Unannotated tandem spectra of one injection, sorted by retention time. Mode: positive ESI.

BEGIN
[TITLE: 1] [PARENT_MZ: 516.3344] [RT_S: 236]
#peak_mz,intensity %
133.090,100
89.063,85
177.118,39
102.072,28
124.084,25
513.295,25
305.147,24
513.797,19
80.057,19
73.031,19
END

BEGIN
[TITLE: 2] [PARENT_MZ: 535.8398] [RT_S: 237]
#peak_mz,intensity %
133.090,100
89.063,60
177.119,57
144.082,23
166.097,15
221.148,13
124.085,12
102.072,12
188.111,8
155.106,8
END

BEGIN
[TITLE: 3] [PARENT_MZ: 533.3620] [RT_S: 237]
#peak_mz,intensity %
133.090,100
89.062,68
177.119,51
144.083,17
124.085,16
221.148,14
102.071,11
166.096,11
155.104,9
80.057,7
END

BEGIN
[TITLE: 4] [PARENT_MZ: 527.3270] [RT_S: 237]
#peak_mz,intensity %
133.091,100
89.063,73
177.119,37
124.086,16
102.071,12
144.082,12
80.059,11
221.147,9
73.031,9
155.104,9
END

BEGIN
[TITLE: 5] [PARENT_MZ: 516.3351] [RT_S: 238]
#peak_mz,intensity %
89.063,100
133.091,76
305.148,60
102.071,38
177.117,32
124.085,27
513.290,20
73.031,19
233.090,16
87.046,16
END

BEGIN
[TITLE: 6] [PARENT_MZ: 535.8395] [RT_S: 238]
#peak_mz,intensity %
133.091,100
89.063,78
177.119,38
102.072,24
144.083,15
337.120,13
124.085,13
80.058,10
155.104,9
221.145,8
END

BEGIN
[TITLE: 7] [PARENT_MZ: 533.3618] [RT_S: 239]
#peak_mz,intensity %
133.091,100
89.062,81
177.118,65
144.082,20
124.086,19
221.147,18
277.106,18
102.072,17
80.058,15
87.047,14
END

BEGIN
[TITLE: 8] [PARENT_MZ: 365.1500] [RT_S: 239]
#peak_mz,intensity %
365.150,100
363.228,78
363.189,45
110.074,44
349.208,37
317.099,30
277.107,22
105.036,20
347.199,19
215.031,17
END

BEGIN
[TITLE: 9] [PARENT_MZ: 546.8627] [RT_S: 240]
#peak_mz,intensity %
337.117,100
133.091,48
89.063,40
177.119,22
338.121,16
233.088,14
102.072,10
124.085,9
144.082,6
87.047,6
END

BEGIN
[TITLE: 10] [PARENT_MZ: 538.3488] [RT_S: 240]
#peak_mz,intensity %
133.091,100
89.063,66
337.116,29
102.071,21
124.086,21
177.118,21
535.311,18
80.058,17
261.110,17
155.106,14
END

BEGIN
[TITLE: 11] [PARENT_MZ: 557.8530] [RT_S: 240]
#peak_mz,intensity %
133.091,100
89.063,58
177.119,48
144.082,23
277.106,19
102.072,15
124.085,14
221.149,13
259.095,11
166.097,11
END

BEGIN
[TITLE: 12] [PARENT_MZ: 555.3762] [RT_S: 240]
#peak_mz,intensity %
133.091,100
177.118,59
89.063,54
277.108,30
144.083,23
259.096,20
221.148,20
553.325,19
166.096,12
102.071,12
END

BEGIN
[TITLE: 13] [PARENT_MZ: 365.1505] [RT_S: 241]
#peak_mz,intensity %
365.150,100
363.228,40
363.195,40
349.210,27
149.064,20
215.030,19
119.090,13
243.104,13
167.077,13
261.111,13
END

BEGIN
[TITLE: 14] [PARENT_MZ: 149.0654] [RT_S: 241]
#peak_mz,intensity %
105.039,100
95.052,38
77.041,19
149.067,16
106.042,13
78.044,3
96.056,3
118.072,2
END

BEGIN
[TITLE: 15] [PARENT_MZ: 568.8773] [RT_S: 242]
#peak_mz,intensity %
133.090,100
89.062,70
177.119,37
102.071,18
221.147,12
124.086,11
567.328,11
155.105,11
80.057,8
87.047,7
END

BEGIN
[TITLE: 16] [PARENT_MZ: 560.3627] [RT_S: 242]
#peak_mz,intensity %
133.091,100
89.063,88
337.118,80
177.119,43
102.071,36
124.086,28
149.065,20
557.327,20
249.156,19
73.031,18
END

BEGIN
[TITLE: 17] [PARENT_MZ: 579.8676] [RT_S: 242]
#peak_mz,intensity %
133.091,100
89.062,67
177.119,49
144.083,22
221.147,20
337.119,13
102.071,13
166.096,12
155.104,12
267.167,12
END

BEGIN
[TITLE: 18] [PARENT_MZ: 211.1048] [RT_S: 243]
#peak_mz,intensity %
105.037,100
149.065,51
95.052,11
106.041,9
77.041,5
150.069,3
END

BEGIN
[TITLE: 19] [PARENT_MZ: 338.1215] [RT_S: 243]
#peak_mz,intensity %
336.198,100
215.031,99
338.122,86
320.236,77
105.040,66
322.217,66
197.017,59
163.081,59
109.069,56
125.068,54
END

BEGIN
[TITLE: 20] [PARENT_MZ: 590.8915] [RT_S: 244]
#peak_mz,intensity %
133.090,100
89.062,71
177.119,50
102.072,14
221.148,14
124.086,13
155.105,13
337.116,12
80.057,9
365.149,8
END

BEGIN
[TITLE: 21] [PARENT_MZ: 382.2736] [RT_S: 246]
#peak_mz,intensity %
382.274,100
290.224,68
380.294,13
308.234,12
291.226,10
380.241,6
262.227,5
175.126,5
105.036,5
109.069,5
END

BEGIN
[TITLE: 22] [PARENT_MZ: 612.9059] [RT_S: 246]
#peak_mz,intensity %
133.091,100
89.063,75
177.119,44
611.364,23
283.181,20
124.085,18
107.053,17
144.082,15
87.047,15
221.148,11
END

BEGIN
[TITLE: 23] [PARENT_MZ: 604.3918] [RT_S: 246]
#peak_mz,intensity %
133.091,100
89.063,67
177.119,33
337.116,24
365.151,24
102.072,23
155.105,20
291.167,18
124.084,18
80.057,17
END

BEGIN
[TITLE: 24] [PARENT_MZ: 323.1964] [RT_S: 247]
#peak_mz,intensity %
323.196,100
249.155,10
321.179,8
321.137,7
215.032,6
305.181,5
307.213,5
137.101,5
306.218,5
123.086,5
END

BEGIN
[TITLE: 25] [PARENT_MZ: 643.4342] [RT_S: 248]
#peak_mz,intensity %
133.091,100
89.062,52
177.119,41
144.082,24
149.066,23
415.182,19
221.147,16
146.099,13
337.118,11
166.097,11
END

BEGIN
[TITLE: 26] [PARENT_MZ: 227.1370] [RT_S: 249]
#peak_mz,intensity %
135.122,100
105.037,96
95.089,94
93.072,84
149.066,72
145.107,69
107.089,65
163.117,63
79.058,52
91.057,49
END

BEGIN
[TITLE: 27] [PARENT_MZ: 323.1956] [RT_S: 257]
#peak_mz,intensity %
306.219,100
323.195,70
321.180,29
307.220,26
195.130,16
215.032,10
278.224,10
149.103,10
121.107,8
119.089,8
END

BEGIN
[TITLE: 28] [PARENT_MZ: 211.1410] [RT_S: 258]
#peak_mz,intensity %
105.038,100
149.065,54
95.052,11
106.040,9
77.041,6
105.072,4
150.067,3
91.059,2
93.072,2
END

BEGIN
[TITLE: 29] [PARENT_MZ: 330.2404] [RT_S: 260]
#peak_mz,intensity %
149.065,100
209.125,37
105.037,23
125.063,16
191.114,10
163.118,6
181.128,6
127.117,5
150.068,5
277.191,4
END

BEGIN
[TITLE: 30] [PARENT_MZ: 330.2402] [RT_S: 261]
#peak_mz,intensity %
149.065,100
209.125,28
105.037,26
125.064,11
150.069,8
163.118,7
127.116,6
181.130,5
191.114,5
295.203,4
END

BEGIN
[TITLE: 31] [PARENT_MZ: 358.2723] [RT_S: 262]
#peak_mz,intensity %
105.037,100
163.081,98
209.125,16
127.116,9
153.097,7
123.087,7
165.094,7
164.086,7
113.063,6
149.099,6
END

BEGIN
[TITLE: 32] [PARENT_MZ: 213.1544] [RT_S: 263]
#peak_mz,intensity %
105.037,100
149.065,50
95.052,12
106.040,12
77.042,9
150.069,4
133.104,3
149.043,3
END

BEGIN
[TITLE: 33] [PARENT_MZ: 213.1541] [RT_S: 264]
#peak_mz,intensity %
105.038,100
149.065,43
95.051,12
106.042,8
77.041,7
150.070,6
135.122,2
96.057,2
151.071,2
91.057,2
END

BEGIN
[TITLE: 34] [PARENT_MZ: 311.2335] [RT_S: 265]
#peak_mz,intensity %
149.065,100
105.038,40
123.083,18
163.117,9
135.084,9
149.103,9
125.099,8
107.089,7
93.074,7
125.065,7
END

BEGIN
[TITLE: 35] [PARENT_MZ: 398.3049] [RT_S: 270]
#peak_mz,intensity %
398.304,100
212.173,74
112.080,63
149.065,33
268.200,32
284.197,13
213.174,8
380.292,8
98.099,8
105.037,7
END

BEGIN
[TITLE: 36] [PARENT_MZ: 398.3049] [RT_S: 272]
#peak_mz,intensity %
398.305,100
212.173,55
112.079,49
149.064,21
284.194,20
268.202,19
254.187,16
105.036,13
125.101,13
215.031,13
END

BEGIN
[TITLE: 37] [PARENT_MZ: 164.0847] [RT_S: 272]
#peak_mz,intensity %
105.039,100
95.052,32
77.041,21
106.042,8
END

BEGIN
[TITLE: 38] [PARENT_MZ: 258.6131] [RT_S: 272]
#peak_mz,intensity %
105.037,100
215.031,51
163.081,35
197.020,31
179.008,20
106.040,10
160.996,8
164.086,5
216.034,5
95.052,4
END

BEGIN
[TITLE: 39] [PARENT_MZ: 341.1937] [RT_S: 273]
#peak_mz,intensity %
105.037,100
163.081,87
205.129,11
149.019,11
164.084,9
150.990,9
253.023,8
153.097,8
209.033,8
215.031,8
END

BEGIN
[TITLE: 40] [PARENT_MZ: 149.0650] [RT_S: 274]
#peak_mz,intensity %
105.038,100
95.053,39
77.043,21
149.064,14
106.041,8
96.055,2
132.061,2
END

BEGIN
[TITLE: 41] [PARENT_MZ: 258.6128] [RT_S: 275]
#peak_mz,intensity %
105.037,100
215.030,45
163.081,36
197.019,35
179.008,18
106.040,8
160.997,7
216.036,5
95.052,5
164.085,4
END

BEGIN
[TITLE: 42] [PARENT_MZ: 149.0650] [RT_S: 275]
#peak_mz,intensity %
105.038,100
95.051,37
77.041,24
149.065,21
106.042,9
78.047,2
END

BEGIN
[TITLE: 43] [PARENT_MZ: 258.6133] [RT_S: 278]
#peak_mz,intensity %
215.031,100
105.037,95
197.020,63
163.082,36
179.008,33
160.997,16
216.034,9
106.041,8
233.043,7
198.022,6
END

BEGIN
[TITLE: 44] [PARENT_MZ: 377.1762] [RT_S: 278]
#peak_mz,intensity %
258.111,100
215.031,70
295.097,54
197.020,42
313.109,32
105.037,26
197.091,23
179.008,20
206.096,13
191.067,12
END

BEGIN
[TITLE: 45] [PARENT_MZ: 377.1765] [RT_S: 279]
#peak_mz,intensity %
258.111,100
215.030,77
295.096,60
197.020,43
105.036,37
197.090,31
313.108,29
179.007,25
145.075,16
209.076,16
END

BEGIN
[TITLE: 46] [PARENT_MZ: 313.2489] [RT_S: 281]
#peak_mz,intensity %
149.065,100
105.037,34
147.121,11
107.089,11
81.072,10
109.105,10
149.138,9
93.073,9
165.132,9
133.105,8
END

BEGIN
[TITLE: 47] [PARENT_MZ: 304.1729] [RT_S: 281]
#peak_mz,intensity %
215.030,100
287.128,81
197.019,55
269.117,55
231.100,48
179.008,37
105.038,31
191.065,19
251.103,18
271.131,17
END

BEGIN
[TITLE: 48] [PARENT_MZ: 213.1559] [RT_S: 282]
#peak_mz,intensity %
105.037,100
149.064,44
81.073,26
95.052,21
91.058,19
93.073,18
79.056,16
95.089,13
105.072,12
106.040,10
END

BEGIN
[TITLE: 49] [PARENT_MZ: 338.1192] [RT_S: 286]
#peak_mz,intensity %
105.037,100
215.030,66
338.120,63
197.020,54
135.083,40
163.085,39
177.133,38
179.010,37
123.082,34
336.233,33
END

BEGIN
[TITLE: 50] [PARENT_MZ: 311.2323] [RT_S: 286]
#peak_mz,intensity %
149.064,100
105.037,41
309.212,13
143.074,11
95.089,9
133.105,7
91.056,7
99.045,7
149.100,7
309.263,7
END

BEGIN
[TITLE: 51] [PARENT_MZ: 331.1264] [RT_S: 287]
#peak_mz,intensity %
149.064,100
105.036,28
331.127,17
150.068,10
97.067,3
81.071,2
121.106,2
95.052,2
END

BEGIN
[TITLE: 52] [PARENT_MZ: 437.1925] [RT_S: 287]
#peak_mz,intensity %
435.177,100
235.140,19
377.170,19
435.251,10
175.117,10
437.191,9
435.283,9
317.147,5
133.106,3
378.175,3
END

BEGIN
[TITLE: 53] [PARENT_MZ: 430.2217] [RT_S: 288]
#peak_mz,intensity %
245.146,100
227.136,89
125.100,60
149.064,54
189.118,51
235.140,40
171.107,31
97.104,24
175.117,23
415.246,16
END

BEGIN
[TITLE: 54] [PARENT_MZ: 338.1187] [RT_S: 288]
#peak_mz,intensity %
336.266,100
338.120,99
105.036,97
121.105,82
215.029,75
135.082,57
263.086,55
336.231,54
250.149,52
107.089,49
END

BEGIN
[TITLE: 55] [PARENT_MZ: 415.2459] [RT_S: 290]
#peak_mz,intensity %
125.099,100
189.118,70
227.134,60
97.104,54
415.243,48
171.108,33
135.084,28
107.089,27
149.063,23
83.088,19
END

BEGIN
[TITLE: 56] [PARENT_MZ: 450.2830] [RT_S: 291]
#peak_mz,intensity %
227.135,100
245.146,67
189.119,43
125.100,35
415.245,33
171.107,30
397.235,21
228.141,14
97.104,13
447.288,13
END

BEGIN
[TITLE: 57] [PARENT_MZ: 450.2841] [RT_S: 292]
#peak_mz,intensity %
227.135,100
245.146,61
125.099,43
189.119,39
415.247,31
171.107,26
397.235,17
97.103,15
228.139,14
246.150,8
END

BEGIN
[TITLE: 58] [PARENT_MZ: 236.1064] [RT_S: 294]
#peak_mz,intensity %
105.036,100
227.067,24
163.080,24
189.050,24
95.050,12
201.053,10
207.061,9
209.056,8
153.027,7
171.035,7
END

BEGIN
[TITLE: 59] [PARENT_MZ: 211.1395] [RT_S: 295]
#peak_mz,intensity %
105.036,100
149.064,35
95.052,13
106.040,6
77.041,6
150.067,3
91.057,3
105.073,3
81.072,3
79.057,3
END

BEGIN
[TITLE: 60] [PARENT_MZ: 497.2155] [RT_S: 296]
#peak_mz,intensity %
261.118,100
437.190,43
497.216,41
377.172,33
495.312,18
175.116,17
438.198,13
262.119,12
133.104,12
235.141,10
END

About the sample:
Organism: Homo sapiens
Acquired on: maXis
Preparation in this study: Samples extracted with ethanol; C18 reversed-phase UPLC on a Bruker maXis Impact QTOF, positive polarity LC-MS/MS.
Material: oral cavity swab
Method: C18 RP-UPLC maXis Impact positive mode
Clinical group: healthy late preterm infant
Repository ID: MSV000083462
